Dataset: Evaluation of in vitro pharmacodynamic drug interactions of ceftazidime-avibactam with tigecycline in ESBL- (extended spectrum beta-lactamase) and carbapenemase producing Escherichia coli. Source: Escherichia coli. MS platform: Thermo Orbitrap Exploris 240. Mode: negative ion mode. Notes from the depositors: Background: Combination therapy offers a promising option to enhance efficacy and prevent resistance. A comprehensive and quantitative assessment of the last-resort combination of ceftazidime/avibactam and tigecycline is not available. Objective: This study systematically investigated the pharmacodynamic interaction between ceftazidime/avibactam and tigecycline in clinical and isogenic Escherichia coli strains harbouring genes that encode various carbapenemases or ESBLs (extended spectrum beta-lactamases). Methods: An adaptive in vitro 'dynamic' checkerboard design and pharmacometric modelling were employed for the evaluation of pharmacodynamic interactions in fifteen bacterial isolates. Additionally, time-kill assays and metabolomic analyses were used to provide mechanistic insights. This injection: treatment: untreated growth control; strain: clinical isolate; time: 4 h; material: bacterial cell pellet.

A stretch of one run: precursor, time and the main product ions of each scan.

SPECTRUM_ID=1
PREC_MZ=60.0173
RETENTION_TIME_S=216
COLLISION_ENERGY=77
#peak_mz,Height (%)
60.0173,100

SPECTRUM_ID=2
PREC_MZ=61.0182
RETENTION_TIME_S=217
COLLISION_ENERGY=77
#peak_mz,Height (%)
61.0182,100

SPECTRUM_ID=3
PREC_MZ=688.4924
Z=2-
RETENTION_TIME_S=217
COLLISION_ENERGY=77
#peak_mz,Height (%)
200.2232,4
253.2176,100
255.2333,40
267.2324,9
281.2491,9
321.2365,4
411.8448,4
449.4616,4
508.7451,4
882.4000,4
970.9407,4

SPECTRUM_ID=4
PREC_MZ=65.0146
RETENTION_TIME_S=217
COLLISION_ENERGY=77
#peak_mz,Height (%)
56.0351,1
65.0146,100

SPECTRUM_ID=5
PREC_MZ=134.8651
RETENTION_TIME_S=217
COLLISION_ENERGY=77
#peak_mz,Height (%)
42.0576,1
43.9865,1
99.9261,2
134.8656,100

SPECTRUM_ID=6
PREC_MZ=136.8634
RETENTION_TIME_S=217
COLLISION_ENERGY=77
#peak_mz,Height (%)
59.0138,3
59.8519,2
86.2346,3
136.8630,100

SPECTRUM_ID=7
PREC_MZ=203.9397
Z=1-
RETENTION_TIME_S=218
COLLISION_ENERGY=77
#peak_mz,Height (%)
49.9650,15
82.0201,16
95.0791,16
106.0413,100

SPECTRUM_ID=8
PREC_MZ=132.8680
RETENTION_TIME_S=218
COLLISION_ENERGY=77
#peak_mz,Height (%)
65.0146,1
132.8681,100

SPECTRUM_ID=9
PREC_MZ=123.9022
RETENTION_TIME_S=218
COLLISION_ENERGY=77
#peak_mz,Height (%)
41.0146,30
82.0304,10
82.0413,19
123.9023,100

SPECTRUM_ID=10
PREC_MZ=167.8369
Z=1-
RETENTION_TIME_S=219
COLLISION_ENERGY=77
#peak_mz,Height (%)
46.8529,5
52.5264,5
132.8681,100
167.8370,10

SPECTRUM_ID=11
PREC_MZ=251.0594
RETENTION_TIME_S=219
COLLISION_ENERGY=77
#peak_mz,Height (%)
56.9335,24
67.0823,23
150.0192,46
151.0263,100
246.1270,25

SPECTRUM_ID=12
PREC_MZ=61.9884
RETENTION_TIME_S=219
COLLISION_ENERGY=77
#peak_mz,Height (%)
45.9935,7
61.9885,100

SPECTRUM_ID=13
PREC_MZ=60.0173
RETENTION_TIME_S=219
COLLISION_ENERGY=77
#peak_mz,Height (%)
60.0173,100

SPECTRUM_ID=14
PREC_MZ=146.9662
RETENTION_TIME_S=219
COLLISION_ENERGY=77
#peak_mz,Height (%)
41.6241,4
42.8218,3
45.6466,4
61.9885,100
69.6832,3
70.1880,3
71.0504,9
77.8607,4
94.7664,4
116.4815,3

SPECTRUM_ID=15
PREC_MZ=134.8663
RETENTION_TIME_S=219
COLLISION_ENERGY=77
#peak_mz,Height (%)
76.9226,1
99.9260,2
134.8656,100

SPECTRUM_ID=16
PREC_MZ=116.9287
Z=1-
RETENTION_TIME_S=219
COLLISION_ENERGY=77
#peak_mz,Height (%)
45.4576,3
47.1096,3
57.3277,3
61.0218,3
75.5029,3
91.3220,3
99.9260,36
116.9287,100

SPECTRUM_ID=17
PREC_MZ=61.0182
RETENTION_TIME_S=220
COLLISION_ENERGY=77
#peak_mz,Height (%)
61.0182,100

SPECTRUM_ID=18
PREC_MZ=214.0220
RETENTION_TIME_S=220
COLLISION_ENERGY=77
#peak_mz,Height (%)
83.4646,98
157.2171,100
195.7409,100

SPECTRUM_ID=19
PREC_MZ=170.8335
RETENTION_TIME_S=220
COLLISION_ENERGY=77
#peak_mz,Height (%)
53.3474,47
56.7789,49
168.4693,48
170.8340,100

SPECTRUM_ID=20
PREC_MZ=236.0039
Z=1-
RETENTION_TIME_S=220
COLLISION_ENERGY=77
#peak_mz,Height (%)
62.3413,9
72.5298,8
98.5561,9
151.0263,100
192.1158,17
194.7458,8

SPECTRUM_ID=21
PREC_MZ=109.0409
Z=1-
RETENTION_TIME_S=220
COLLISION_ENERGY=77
#peak_mz,Height (%)
41.9986,21
50.0037,13
58.0300,21
67.0303,100
82.0300,21
109.0412,62

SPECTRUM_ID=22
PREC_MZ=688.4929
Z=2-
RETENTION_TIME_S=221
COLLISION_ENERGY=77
#peak_mz,Height (%)
146.9345,4
151.8542,4
221.4873,4
227.2011,7
253.2174,100
255.2327,45
267.2320,6
281.2489,9
360.3624,4
616.1375,5
706.2982,5

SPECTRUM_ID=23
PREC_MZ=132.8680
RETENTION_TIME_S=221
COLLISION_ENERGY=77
#peak_mz,Height (%)
65.0146,1
75.0748,1
132.8681,100

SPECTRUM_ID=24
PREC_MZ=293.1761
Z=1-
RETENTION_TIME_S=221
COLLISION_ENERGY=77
#peak_mz,Height (%)
71.0140,4
96.9606,4
192.1172,7
216.2554,3
218.0972,3
220.1470,53
221.1548,100
236.1057,61
236.1339,5
274.8825,8
293.1786,3

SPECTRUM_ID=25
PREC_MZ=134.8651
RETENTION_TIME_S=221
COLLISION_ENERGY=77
#peak_mz,Height (%)
75.0851,1
99.9258,2
134.8656,100

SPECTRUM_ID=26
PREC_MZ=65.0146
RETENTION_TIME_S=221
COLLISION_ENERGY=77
#peak_mz,Height (%)
54.5727,2
65.0146,100

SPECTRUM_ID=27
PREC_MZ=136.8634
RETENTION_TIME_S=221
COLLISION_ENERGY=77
#peak_mz,Height (%)
54.0491,2
59.0139,3
73.0113,3
136.8631,100

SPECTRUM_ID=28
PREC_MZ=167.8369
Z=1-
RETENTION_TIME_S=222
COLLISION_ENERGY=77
#peak_mz,Height (%)
46.2520,8
53.3561,9
107.7000,9
132.2302,10
132.8681,100
135.6039,9
167.8368,14

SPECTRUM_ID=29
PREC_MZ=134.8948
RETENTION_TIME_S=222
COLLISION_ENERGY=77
#peak_mz,Height (%)
54.0838,5
66.9781,5
91.0963,4
99.9261,15
134.8945,100

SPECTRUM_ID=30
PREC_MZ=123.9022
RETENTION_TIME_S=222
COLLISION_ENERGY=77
#peak_mz,Height (%)
41.0146,26
82.0416,16
99.9278,5
123.9024,100

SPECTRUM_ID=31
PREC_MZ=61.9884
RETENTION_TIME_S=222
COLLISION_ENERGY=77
#peak_mz,Height (%)
45.9935,7
61.9885,100

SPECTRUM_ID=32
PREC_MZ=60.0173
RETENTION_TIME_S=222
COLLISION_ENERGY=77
#peak_mz,Height (%)
60.0173,100

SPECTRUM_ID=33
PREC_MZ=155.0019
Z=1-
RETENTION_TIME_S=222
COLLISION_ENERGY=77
#peak_mz,Height (%)
54.1876,100

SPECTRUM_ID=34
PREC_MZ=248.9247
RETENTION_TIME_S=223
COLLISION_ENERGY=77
#peak_mz,Height (%)
54.5094,9
59.6672,11
135.3303,11
142.2137,9
151.0262,100
192.0368,10
248.9250,14

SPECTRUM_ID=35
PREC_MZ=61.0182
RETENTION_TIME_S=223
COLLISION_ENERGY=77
#peak_mz,Height (%)
40.9219,1
46.9605,1
61.0182,100

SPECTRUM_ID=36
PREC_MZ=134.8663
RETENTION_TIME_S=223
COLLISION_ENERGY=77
#peak_mz,Height (%)
44.0014,1
61.0241,1
99.9261,3
134.8656,100

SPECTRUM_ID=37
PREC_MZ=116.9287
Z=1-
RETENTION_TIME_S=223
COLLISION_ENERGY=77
#peak_mz,Height (%)
59.9854,3
90.0104,9
99.9259,38
116.9284,100

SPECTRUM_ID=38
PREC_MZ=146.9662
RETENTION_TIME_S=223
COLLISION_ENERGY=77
#peak_mz,Height (%)
61.9885,100
71.0506,21
113.1132,7
120.0551,7
132.0087,7

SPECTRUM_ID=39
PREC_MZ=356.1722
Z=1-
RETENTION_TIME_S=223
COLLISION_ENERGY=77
#peak_mz,Height (%)
61.9885,93
115.0805,100
117.2765,87
128.0361,79
160.6751,80

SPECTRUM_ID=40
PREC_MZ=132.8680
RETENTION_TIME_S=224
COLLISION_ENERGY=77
#peak_mz,Height (%)
53.0052,1
65.0148,2
79.0987,1
96.9010,1
129.8777,1
132.8681,100
